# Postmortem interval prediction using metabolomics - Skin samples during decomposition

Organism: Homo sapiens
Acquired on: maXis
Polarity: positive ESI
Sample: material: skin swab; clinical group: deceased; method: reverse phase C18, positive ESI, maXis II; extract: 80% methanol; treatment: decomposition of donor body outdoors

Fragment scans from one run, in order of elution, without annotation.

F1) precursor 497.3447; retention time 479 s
peak_list <- data.frame(peak_mz = c(99.034, 116.074, 125.100, 147.116, 169.163, 171.120, 223.090, 252.238, 257.030, 267.270, 276.997, 319.239, 335.256, 351.261, 381.299, 478.398, 495.348, 497.342),
  i = c(21, 13, 20, 23, 21, 16, 15, 14, 12, 23, 14, 11, 11, 12, 18, 19, 23, 100))

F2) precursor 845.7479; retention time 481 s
peak_list <- data.frame(peak_mz = c(171.173, 179.129, 227.252, 238.155, 281.311, 372.039, 379.382, 464.519, 544.084, 621.464, 622.508, 808.161, 842.741, 842.795, 843.654, 843.702, 843.775, 845.741),
  i = c(23, 6, 9, 6, 7, 6, 8, 6, 8, 7, 6, 14, 6, 10, 10, 6, 14, 100))

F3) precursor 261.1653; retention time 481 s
peak_list <- data.frame(peak_mz = c(235.857, 257.984, 261.168),
  i = c(6, 13, 100))

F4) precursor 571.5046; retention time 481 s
peak_list <- data.frame(peak_mz = c(165.055, 193.054, 209.057, 211.069, 239.080, 255.059, 257.086, 258.086, 313.163, 369.240, 387.247, 443.303, 443.334, 499.400, 501.402, 569.467, 569.541, 571.504),
  i = c(27, 16, 12, 20, 14, 15, 100, 43, 26, 24, 11, 12, 12, 13, 13, 15, 24, 25))

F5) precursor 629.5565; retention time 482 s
peak_list <- data.frame(peak_mz = c(108.115, 109.095, 141.118, 283.308, 283.331, 284.323, 315.322, 347.305, 349.233, 363.213, 371.207, 373.240, 406.114, 425.438, 480.496, 575.501, 627.553, 629.558),
  i = c(8, 7, 9, 9, 13, 6, 7, 6, 7, 7, 6, 7, 6, 12, 7, 7, 13, 100))

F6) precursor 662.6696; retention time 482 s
peak_list <- data.frame(peak_mz = c(171.155, 198.199, 198.230, 226.259, 227.248, 254.249, 254.301, 255.285, 255.302, 280.248, 353.317, 397.315, 411.353, 468.512, 512.548, 659.550, 659.605, 660.611),
  i = c(13, 25, 67, 24, 38, 15, 100, 17, 25, 15, 18, 17, 15, 15, 24, 18, 18, 18))

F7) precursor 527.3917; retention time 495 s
peak_list <- data.frame(peak_mz = c(125.096, 181.047, 189.149, 211.134, 223.135, 241.096, 245.134, 280.222, 292.212, 297.200, 341.314, 344.231, 508.405, 511.387, 511.418, 513.398, 524.853, 527.390),
  i = c(6, 8, 3, 4, 5, 3, 7, 4, 3, 3, 11, 4, 4, 4, 5, 3, 4, 100))

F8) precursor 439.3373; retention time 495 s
peak_list <- data.frame(peak_mz = c(98.985, 133.059, 156.104, 231.772, 239.074, 239.127, 241.227, 379.297, 380.247, 380.288, 380.321, 381.287, 393.287, 401.207, 401.273, 423.325, 437.230, 439.336),
  i = c(63, 5, 3, 5, 4, 20, 4, 31, 4, 6, 3, 3, 4, 3, 7, 4, 6, 100))

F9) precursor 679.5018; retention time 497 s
peak_list <- data.frame(peak_mz = c(127.148, 143.109, 149.105, 171.139, 172.142, 199.174, 200.173, 213.152, 227.131, 227.198, 228.204, 255.233, 311.239, 311.292, 321.055, 360.276, 377.125),
  i = c(5, 6, 4, 100, 14, 7, 4, 5, 5, 83, 11, 4, 4, 6, 7, 4, 4))

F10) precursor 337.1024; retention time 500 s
peak_list <- data.frame(peak_mz = c(164.998, 197.129, 219.212, 335.164, 335.194, 335.299),
  i = c(21, 79, 40, 34, 100, 14))

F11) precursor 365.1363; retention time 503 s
peak_list <- data.frame(peak_mz = c(97.070, 98.976, 197.127, 199.153, 203.196, 283.154, 320.859, 323.215, 334.234, 363.269, 365.141),
  i = c(11, 11, 8, 7, 3, 9, 4, 3, 5, 6, 100))

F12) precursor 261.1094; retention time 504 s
peak_list <- data.frame(peak_mz = c(260.110, 261.114, 261.145, 261.194),
  i = c(11, 100, 16, 13))

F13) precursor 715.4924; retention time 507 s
peak_list <- data.frame(peak_mz = c(171.139, 199.140, 234.073, 255.235, 265.149, 266.168, 273.038, 323.055, 337.107, 379.308, 399.272, 404.310, 418.263, 697.468, 712.492, 712.537, 713.515, 713.621),
  i = c(19, 14, 18, 17, 14, 19, 19, 17, 15, 41, 20, 15, 16, 17, 76, 100, 97, 15))

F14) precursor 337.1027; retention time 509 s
peak_list <- data.frame(peak_mz = c(95.088, 111.102, 114.093, 137.124, 167.146, 181.160, 184.165, 184.216, 205.183, 212.216, 223.204, 254.244, 264.275, 275.064, 303.284, 321.320, 337.104),
  i = c(10, 7, 7, 9, 9, 7, 10, 3, 8, 5, 14, 12, 9, 6, 6, 23, 100))

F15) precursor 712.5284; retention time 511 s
peak_list <- data.frame(peak_mz = c(116.066, 171.135, 177.148, 250.255, 262.256, 263.236, 263.259, 273.189, 273.267, 504.452, 512.304, 515.322, 534.490, 696.475, 696.543, 697.530, 710.406, 712.531),
  i = c(3, 4, 3, 4, 30, 4, 5, 2, 3, 3, 3, 3, 17, 7, 13, 4, 3, 100))

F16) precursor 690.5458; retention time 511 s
peak_list <- data.frame(peak_mz = c(149.060, 198.189, 226.215, 227.219, 255.230, 282.276, 283.282, 402.297, 446.354, 452.326, 480.282, 496.442, 497.437, 540.455, 687.486, 688.481, 688.555, 690.547),
  i = c(29, 59, 81, 51, 44, 67, 22, 22, 21, 16, 17, 27, 16, 34, 45, 52, 16, 100))

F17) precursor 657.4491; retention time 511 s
peak_list <- data.frame(peak_mz = c(175.123, 194.160, 205.162, 215.080, 227.105, 227.201, 229.106, 231.043, 369.230, 400.266, 513.323, 531.390, 637.453, 654.409, 654.472, 655.427, 655.458, 657.452),
  i = c(4, 5, 3, 5, 4, 4, 3, 3, 3, 3, 3, 3, 3, 3, 7, 3, 5, 100))

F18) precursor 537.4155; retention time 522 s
peak_list <- data.frame(peak_mz = c(179.090, 191.098, 197.112, 213.116, 227.180, 227.209, 255.113, 255.147, 257.173, 282.250, 282.271, 283.048, 337.298, 355.294, 381.808, 518.406, 535.395, 537.411),
  i = c(3, 2, 3, 3, 3, 3, 3, 4, 3, 2, 2, 2, 3, 2, 3, 2, 8, 100))

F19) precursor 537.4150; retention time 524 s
peak_list <- data.frame(peak_mz = c(117.087, 165.088, 183.105, 211.121, 229.795, 237.145, 251.125, 253.191, 255.149, 255.244, 282.289, 283.172, 351.287, 451.326, 519.407, 534.433, 535.404, 537.411),
  i = c(4, 5, 3, 5, 5, 4, 5, 5, 5, 5, 4, 4, 4, 5, 4, 5, 5, 100))

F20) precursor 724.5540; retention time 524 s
peak_list <- data.frame(peak_mz = c(143.107, 171.131, 172.149, 199.168, 200.170, 227.200, 228.205, 229.213, 255.234, 256.228, 283.267, 331.247, 423.251, 721.474, 721.504, 722.499, 722.530, 724.547),
  i = c(8, 25, 14, 91, 14, 83, 19, 11, 100, 9, 8, 9, 9, 9, 13, 8, 18, 77))

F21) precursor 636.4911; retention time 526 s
peak_list <- data.frame(peak_mz = c(97.102, 171.109, 171.137, 172.137, 199.168, 200.174, 227.199, 228.205, 255.234, 256.232, 257.239, 283.262, 339.278, 575.467, 617.481, 633.419, 633.470, 634.482),
  i = c(6, 7, 60, 15, 64, 19, 100, 14, 54, 11, 10, 6, 13, 8, 6, 8, 8, 8))

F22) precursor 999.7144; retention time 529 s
peak_list <- data.frame(peak_mz = c(115.074, 171.140, 199.166, 227.198, 228.201, 255.232, 271.216, 283.265, 284.270, 290.206, 311.288, 395.362, 419.326, 475.302, 732.514, 996.650, 999.712),
  i = c(5, 16, 11, 100, 13, 9, 7, 19, 6, 5, 5, 5, 4, 4, 4, 8, 8))

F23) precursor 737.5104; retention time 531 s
peak_list <- data.frame(peak_mz = c(171.141, 185.156, 199.154, 213.195, 227.198, 241.214, 255.225, 267.132, 269.233, 269.254, 292.308, 308.242, 347.118, 423.155, 429.080, 455.364, 735.483, 737.513),
  i = c(26, 22, 9, 8, 19, 9, 15, 8, 12, 20, 8, 8, 7, 9, 7, 8, 16, 100))

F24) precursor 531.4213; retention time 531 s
peak_list <- data.frame(peak_mz = c(155.142, 171.118, 171.142, 172.137, 188.114, 200.179, 209.164, 215.146, 219.175, 227.151, 227.205, 228.207, 255.234, 256.222, 273.135, 303.208, 331.234, 529.387),
  i = c(24, 24, 87, 22, 12, 18, 17, 13, 15, 11, 46, 24, 100, 12, 23, 19, 10, 22))

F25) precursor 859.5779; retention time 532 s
peak_list <- data.frame(peak_mz = c(171.124, 171.142, 227.200, 255.231, 281.169, 370.243, 389.215, 489.220, 525.423, 629.403, 658.393, 717.321, 743.505, 821.571, 855.610, 856.626, 857.604, 859.569),
  i = c(7, 10, 7, 12, 7, 8, 7, 8, 8, 9, 7, 9, 7, 8, 17, 27, 12, 100))

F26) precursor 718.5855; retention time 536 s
peak_list <- data.frame(peak_mz = c(198.188, 226.152, 226.215, 227.214, 254.247, 255.103, 255.231, 256.215, 256.248, 282.276, 439.203, 495.250, 551.289, 551.323, 613.518, 663.443, 715.514, 718.575),
  i = c(15, 9, 100, 20, 63, 5, 14, 5, 6, 7, 8, 12, 6, 5, 6, 22, 5, 52))

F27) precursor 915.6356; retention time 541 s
peak_list <- data.frame(peak_mz = c(171.112, 171.138, 173.144, 178.101, 200.149, 227.196, 228.207, 255.156, 336.196, 368.358, 379.315, 530.346, 580.518, 600.503, 631.404, 727.348, 913.535, 915.632),
  i = c(8, 13, 11, 7, 7, 25, 25, 8, 7, 10, 7, 7, 7, 7, 7, 8, 8, 100))

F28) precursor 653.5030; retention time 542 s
peak_list <- data.frame(peak_mz = c(109.105, 159.100, 271.151, 280.261, 289.281, 313.164, 313.200, 329.180, 337.056, 337.109, 371.168, 371.209, 371.243, 372.251, 412.374, 651.426, 651.479, 653.495),
  i = c(2, 1, 2, 2, 2, 2, 5, 2, 1, 4, 2, 5, 11, 2, 3, 2, 2, 100))

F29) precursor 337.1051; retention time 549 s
peak_list <- data.frame(peak_mz = c(163.947, 254.252, 279.262, 321.323, 337.101),
  i = c(4, 9, 8, 7, 100))

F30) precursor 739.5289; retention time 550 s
peak_list <- data.frame(peak_mz = c(113.098, 175.128, 197.113, 227.201, 228.206, 255.146, 256.231, 283.237, 283.274, 309.276, 425.359, 443.281, 485.280, 656.797, 735.654, 736.585, 737.492, 739.529),
  i = c(2, 3, 2, 7, 5, 2, 3, 2, 4, 3, 2, 2, 2, 2, 2, 4, 3, 100))

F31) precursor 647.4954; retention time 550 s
peak_list <- data.frame(peak_mz = c(101.094, 115.111, 117.093, 118.094, 171.138, 173.152, 174.152, 175.131, 199.173, 227.198, 228.206, 233.176, 255.231, 264.272, 283.261, 291.212, 337.106, 349.266),
  i = c(5, 11, 23, 5, 12, 20, 10, 20, 17, 100, 17, 12, 6, 8, 13, 5, 8, 6))

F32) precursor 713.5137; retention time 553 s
peak_list <- data.frame(peak_mz = c(371.244, 429.281, 711.393, 711.453, 711.538, 713.513),
  i = c(3, 10, 2, 10, 51, 100))

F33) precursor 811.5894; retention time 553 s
peak_list <- data.frame(peak_mz = c(241.216, 252.271, 264.267, 265.270, 266.275, 282.279, 297.281, 326.287, 630.620, 631.621, 648.638, 792.671, 793.593, 793.662, 794.659, 809.579, 809.638, 811.587),
  i = c(4, 9, 74, 20, 5, 9, 8, 4, 19, 11, 5, 26, 4, 16, 5, 7, 6, 100))

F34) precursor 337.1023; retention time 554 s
peak_list <- data.frame(peak_mz = c(139.170, 261.997, 291.267, 313.054, 321.233, 337.104),
  i = c(2, 2, 1, 5, 7, 100))

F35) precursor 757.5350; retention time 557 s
peak_list <- data.frame(peak_mz = c(115.113, 123.078, 174.160, 227.206, 228.213, 285.126, 313.203, 319.126, 411.360, 498.307, 501.295, 502.311, 529.324, 557.360, 755.334, 755.402, 755.530, 757.542),
  i = c(5, 4, 4, 7, 4, 6, 4, 4, 4, 4, 16, 3, 5, 4, 4, 4, 56, 100))

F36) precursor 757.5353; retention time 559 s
peak_list <- data.frame(peak_mz = c(109.095, 175.151, 184.079, 228.209, 231.211, 241.114, 441.330, 469.342, 502.127, 529.330, 597.388, 613.396, 753.593, 754.593, 755.244, 755.477, 755.528, 757.539),
  i = c(2, 3, 3, 3, 3, 3, 4, 2, 3, 5, 3, 4, 3, 7, 3, 5, 13, 100))

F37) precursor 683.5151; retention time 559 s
peak_list <- data.frame(peak_mz = c(81.028, 117.089, 173.157, 231.175, 233.171, 241.240, 261.907, 291.202, 301.197, 307.234, 315.952, 337.098, 365.132, 371.237, 427.198, 543.412, 615.504, 681.518),
  i = c(34, 32, 100, 34, 98, 39, 37, 33, 39, 55, 38, 69, 40, 46, 35, 43, 34, 34))

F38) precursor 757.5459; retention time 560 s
peak_list <- data.frame(peak_mz = c(95.081, 165.133, 213.089, 213.117, 239.230, 245.072, 251.175, 256.011, 309.263, 469.332, 498.296, 505.356, 589.455, 601.351, 602.384, 755.519, 755.633, 757.544),
  i = c(5, 4, 7, 5, 6, 5, 6, 7, 5, 4, 4, 6, 4, 5, 4, 20, 4, 100))

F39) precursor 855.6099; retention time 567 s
peak_list <- data.frame(peak_mz = c(171.140, 199.153, 199.171, 200.171, 201.167, 227.201, 228.205, 255.224, 256.230, 259.084, 310.282, 683.466, 785.536, 851.668, 852.619, 852.686, 853.579, 855.613),
  i = c(2, 2, 2, 3, 2, 5, 4, 6, 3, 2, 3, 2, 3, 3, 3, 2, 3, 100))

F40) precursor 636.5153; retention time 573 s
peak_list <- data.frame(peak_mz = c(98.106, 184.990, 227.205, 228.163, 228.197, 229.142, 255.240, 256.244, 257.244, 308.287, 383.253, 407.243, 618.539, 633.470, 633.532, 634.450, 634.512, 636.511),
  i = c(10, 8, 8, 7, 7, 8, 19, 9, 8, 9, 8, 6, 7, 16, 9, 9, 12, 100))

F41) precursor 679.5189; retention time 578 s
peak_list <- data.frame(peak_mz = c(209.016, 209.121, 227.207, 228.201, 255.219, 281.092, 297.172, 323.283, 337.101, 365.134, 366.127, 367.124, 395.313, 507.323, 609.466, 609.509, 676.472, 677.537),
  i = c(18, 19, 32, 23, 20, 18, 25, 16, 40, 100, 32, 16, 16, 20, 17, 16, 17, 17))

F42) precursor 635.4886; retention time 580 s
peak_list <- data.frame(peak_mz = c(99.069, 183.131, 233.223, 251.192, 256.232, 279.229, 280.213, 295.151, 339.286, 340.305, 353.267, 354.280, 617.509, 618.348, 618.506, 632.517, 633.465, 633.531),
  i = c(15, 11, 11, 14, 12, 24, 13, 12, 85, 12, 68, 12, 100, 12, 25, 12, 13, 11))

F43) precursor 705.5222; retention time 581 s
peak_list <- data.frame(peak_mz = c(87.048, 115.113, 117.065, 117.081, 173.155, 175.127, 189.142, 227.195, 228.201, 270.257, 323.187, 337.088, 365.130, 366.136, 411.302, 421.227, 443.334, 483.352),
  i = c(45, 48, 67, 96, 45, 83, 38, 72, 38, 39, 55, 39, 74, 100, 46, 41, 42, 49))

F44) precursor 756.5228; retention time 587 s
peak_list <- data.frame(peak_mz = c(173.127, 173.153, 175.135, 185.094, 231.194, 252.175, 387.234, 539.188, 563.374, 735.503, 745.493, 753.540, 754.049, 754.489, 754.554, 754.625, 755.014, 756.522),
  i = c(3, 10, 2, 3, 3, 3, 2, 2, 2, 3, 2, 5, 8, 8, 11, 3, 4, 100))

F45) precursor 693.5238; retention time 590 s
peak_list <- data.frame(peak_mz = c(169.123, 196.169, 233.146, 237.166, 247.236, 255.234, 289.187, 353.249, 370.221, 402.199, 412.262, 412.332, 427.378, 467.368, 520.458, 541.313, 636.308, 652.436),
  i = c(43, 44, 53, 41, 36, 51, 52, 42, 34, 35, 100, 40, 44, 39, 33, 36, 38, 37))

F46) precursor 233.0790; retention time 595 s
peak_list <- data.frame(peak_mz = c(94.287, 105.034, 233.082),
  i = c(4, 4, 100))
